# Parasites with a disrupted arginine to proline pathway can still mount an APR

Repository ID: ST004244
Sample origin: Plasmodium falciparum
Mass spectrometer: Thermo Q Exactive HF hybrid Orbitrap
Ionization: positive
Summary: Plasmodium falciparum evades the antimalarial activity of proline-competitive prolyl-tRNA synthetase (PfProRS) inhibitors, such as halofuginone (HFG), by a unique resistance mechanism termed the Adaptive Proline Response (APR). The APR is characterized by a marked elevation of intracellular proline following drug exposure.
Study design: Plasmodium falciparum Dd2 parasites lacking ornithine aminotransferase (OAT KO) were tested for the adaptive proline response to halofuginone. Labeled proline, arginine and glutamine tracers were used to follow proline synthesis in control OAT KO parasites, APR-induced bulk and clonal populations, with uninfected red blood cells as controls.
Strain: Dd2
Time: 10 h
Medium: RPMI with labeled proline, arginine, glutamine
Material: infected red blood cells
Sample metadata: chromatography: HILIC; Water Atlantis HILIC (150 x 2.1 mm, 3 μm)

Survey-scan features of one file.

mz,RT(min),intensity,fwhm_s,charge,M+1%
141.958,13.83,3.3e6,3,-,-
84.960,13.84,5.9e5,3,-,-
172.133,13.84,9.4e5,4,-,-
158.027,13.85,3.1e6,2,-,-
74.096,13.85,9.7e5,1,-,-
118.065,13.85,7.5e5,4,-,-
182.985,13.86,2.0e6,5,-,-
125.986,13.86,1.4e6,2,-,-
74.096,13.86,1.0e6,1,-,-
144.982,13.86,9.7e5,2,-,-
159.969,13.86,7.1e5,3,-,-
167.013,13.86,4.2e5,7,-,-
144.982,13.87,8.4e5,4,-,-
199.189,13.87,6.1e5,1,1,8
187.225,13.88,1.5e6,1,-,-
84.960,13.88,6.0e5,3,-,-
100.075,13.89,3.3e6,3,-,-
216.085,13.89,1.9e6,2,-,-
125.986,13.90,1.4e6,2,-,-
118.086,13.90,1.2e6,1,-,-
74.096,13.90,1.0e6,3,-,-
130.159,13.90,8.5e5,4,-,-
197.173,13.90,5.2e5,6,-,-
194.154,13.90,4.4e5,15,-,-
77.038,13.91,4.0e5,13,1,7
158.027,13.91,3.5e6,24,1,7
141.000,13.91,1.2e6,10,-,-
125.986,13.92,1.2e6,1,-,-
118.086,13.93,1.2e6,2,-,-
187.225,13.94,1.7e6,2,-,-
199.189,13.94,5.9e5,1,1,10
100.075,13.94,3.4e6,6,-,-
141.958,13.94,3.0e6,3,-,-
74.096,13.94,9.7e5,2,-,-
144.982,13.94,9.3e5,2,-,-
199.188,13.94,7.2e5,6,-,-
184.073,13.94,5.1e5,16,-,-
167.013,13.95,4.1e5,2,-,-
124.087,13.95,3.8e5,7,-,-
84.960,13.95,6.1e5,4,-,-
187.225,13.96,1.8e6,1,-,-
130.159,13.96,9.0e5,4,-,-
125.986,13.97,1.4e6,4,-,-
172.133,13.97,1.0e6,9,-,-
144.982,13.97,8.8e5,2,-,-
118.065,13.97,7.3e5,2,-,-
74.096,13.98,1.0e6,1,-,-
97.969,13.98,4.6e5,6,-,-
184.985,13.98,3.8e5,2,-,-
163.133,13.99,1.2e6,8,-,-
130.159,14.01,8.9e5,2,-,-
100.075,14.01,3.2e6,1,-,-
74.096,14.01,9.3e5,1,-,-
129.139,14.01,5.9e5,7,-,-
118.086,14.01,1.2e6,6,-,-
146.980,14.01,6.7e5,4,1,4
182.985,14.02,3.5e6,7,-,-
144.982,14.02,1.5e6,4,-,-
159.969,14.02,1.0e6,11,-,-
113.964,14.02,6.0e5,12,-,-
184.985,14.02,4.1e5,1,1,7
125.986,14.04,1.4e6,3,-,-
167.013,14.04,4.4e5,5,-,-
100.076,14.04,3.0e6,2,-,-
187.225,14.04,1.6e6,1,-,-
74.096,14.04,9.6e5,3,-,-
118.086,14.05,1.1e6,1,-,-
182.985,14.06,2.4e6,2,-,-
130.159,14.06,8.2e5,2,-,-
100.075,14.06,3.3e6,3,-,-
141.000,14.07,1.1e6,2,-,-
84.960,14.07,6.0e5,7,-,-
125.986,14.07,1.4e6,3,-,-
187.225,14.08,1.5e6,1,-,-
182.985,14.09,2.9e6,1,-,-
144.982,14.09,1.2e6,4,-,-
159.969,14.09,9.1e5,1,1,4
118.086,14.10,1.2e6,4,-,-
167.013,14.10,4.1e5,2,-,-
124.087,14.10,4.0e5,9,-,-
125.986,14.11,1.4e6,2,-,-
141.000,14.11,1.0e6,1,-,-
118.065,14.11,7.7e5,3,-,-
100.075,14.12,3.3e6,4,-,-
74.096,14.12,1.0e6,7,-,-
130.159,14.13,8.2e5,4,1,11
113.964,14.13,4.5e5,2,-,-
182.985,14.13,3.3e6,3,-,-
159.969,14.13,9.3e5,4,-,-
146.980,14.13,6.2e5,6,1,4
184.073,14.13,4.2e5,2,-,-
125.986,14.14,1.3e6,1,-,-
172.133,14.14,8.7e5,2,-,-
141.000,14.15,1.1e6,3,-,-
100.075,14.15,3.3e6,3,-,-
216.085,14.15,2.1e6,14,-,-
187.225,14.15,1.6e6,1,-,-
187.225,14.16,1.9e6,2,-,-
125.986,14.16,1.3e6,1,-,-
129.139,14.16,5.2e5,10,-,-
167.013,14.16,4.7e5,4,-,-
141.958,14.16,3.2e6,1,-,-
182.985,14.16,2.3e6,2,-,-
84.960,14.17,5.5e5,1,-,-
144.982,14.17,1.0e6,5,-,-
113.964,14.17,4.4e5,2,-,-
146.980,14.18,4.8e5,6,-,-
172.133,14.18,8.2e5,2,-,-
199.189,14.18,5.7e5,1,-,-
84.960,14.18,5.3e5,1,-,-
187.225,14.19,1.7e6,3,-,-
125.986,14.19,1.4e6,4,-,-
118.086,14.19,1.1e6,2,-,-
184.073,14.19,4.3e5,4,-,-
159.969,14.20,7.5e5,2,-,-
84.960,14.20,5.9e5,2,-,-
182.985,14.21,2.1e6,3,-,-
141.000,14.21,1.1e6,5,-,-
113.964,14.22,4.1e5,3,-,-
100.075,14.22,3.3e6,2,-,-
118.065,14.22,7.2e5,4,-,-
197.173,14.23,4.9e5,2,1,9
172.133,14.23,9.5e5,2,-,-
130.159,14.23,8.6e5,3,-,-
182.985,14.24,2.6e6,1,-,-
167.013,14.25,3.9e5,3,-,-
158.027,14.26,3.3e6,4,-,-
84.960,14.26,5.3e5,2,-,-
100.076,14.26,3.4e6,3,-,-
125.986,14.27,1.4e6,6,-,-
163.133,14.27,1.3e6,14,-,-
129.139,14.27,4.4e5,2,-,-
100.075,14.28,3.3e6,2,-,-
84.960,14.28,5.8e5,5,-,-
197.173,14.28,4.9e5,5,1,8
118.065,14.28,7.2e5,2,-,-
118.086,14.29,1.1e6,1,-,-
74.096,14.29,1.0e6,9,-,-
172.133,14.29,9.7e5,4,-,-
130.159,14.29,9.1e5,5,-,-
184.073,14.29,3.8e5,5,-,-
144.982,14.29,1.4e6,3,1,6
159.969,14.29,1.1e6,9,-,-
113.964,14.29,6.0e5,1,-,-
97.969,14.29,4.5e5,11,-,-
100.076,14.30,3.3e6,3,-,-
172.133,14.30,9.9e5,1,-,-
118.065,14.30,7.5e5,2,-,-
124.087,14.30,3.9e5,4,-,-
118.086,14.32,1.1e6,2,-,-
182.985,14.33,2.8e6,4,-,-
144.982,14.33,1.2e6,2,-,-
100.076,14.33,3.1e6,1,-,-
129.139,14.34,4.6e5,5,-,-
118.065,14.34,7.0e5,4,-,-
141.000,14.35,1.0e6,3,-,-
144.982,14.35,1.0e6,2,-,-
124.087,14.36,3.9e5,7,-,-
130.159,14.37,8.4e5,4,-,-
125.986,14.38,1.4e6,4,-,-
118.086,14.38,1.2e6,4,-,-
172.133,14.38,9.8e5,8,-,-
144.982,14.38,8.5e5,1,-,-
197.173,14.38,4.7e5,6,-,-
182.985,14.39,2.7e6,2,-,-
84.960,14.39,5.6e5,2,-,-
100.075,14.40,3.2e6,3,-,-
141.000,14.40,1.1e6,1,-,-
144.982,14.40,1.1e6,2,-,-
100.076,14.40,3.3e6,2,-,-
125.986,14.40,1.4e6,4,-,-
187.225,14.41,1.7e6,4,-,-
129.139,14.41,4.4e5,3,-,-
130.159,14.42,8.6e5,3,-,-
84.960,14.42,6.1e5,2,-,-
159.969,14.43,9.4e5,2,-,-
216.085,14.43,2.0e6,22,-,-
187.225,14.43,1.7e6,2,-,-
141.000,14.43,1.1e6,6,-,-
118.086,14.43,1.1e6,2,-,-
231.116,14.43,1.1e6,24,-,-
197.173,14.43,5.1e5,6,1,6
158.027,14.43,3.2e6,16,-,-
144.982,14.44,1.2e6,3,-,-
113.964,14.44,5.1e5,3,1,4
187.225,14.45,1.5e6,1,-,-
84.960,14.46,5.4e5,1,-,-
118.086,14.46,1.2e6,2,-,-
118.065,14.47,7.2e5,6,-,-
144.982,14.47,1.2e6,2,-,-
182.985,14.47,2.8e6,6,-,-
172.133,14.47,8.3e5,2,-,-
100.075,14.48,3.3e6,4,-,-
125.986,14.48,1.3e6,2,-,-
199.189,14.49,5.8e5,1,1,8
100.076,14.50,3.2e6,1,-,-
130.159,14.50,8.0e5,2,-,-
129.139,14.50,3.8e5,2,-,-
182.985,14.50,2.9e6,5,-,-
144.982,14.50,1.1e6,2,-,-
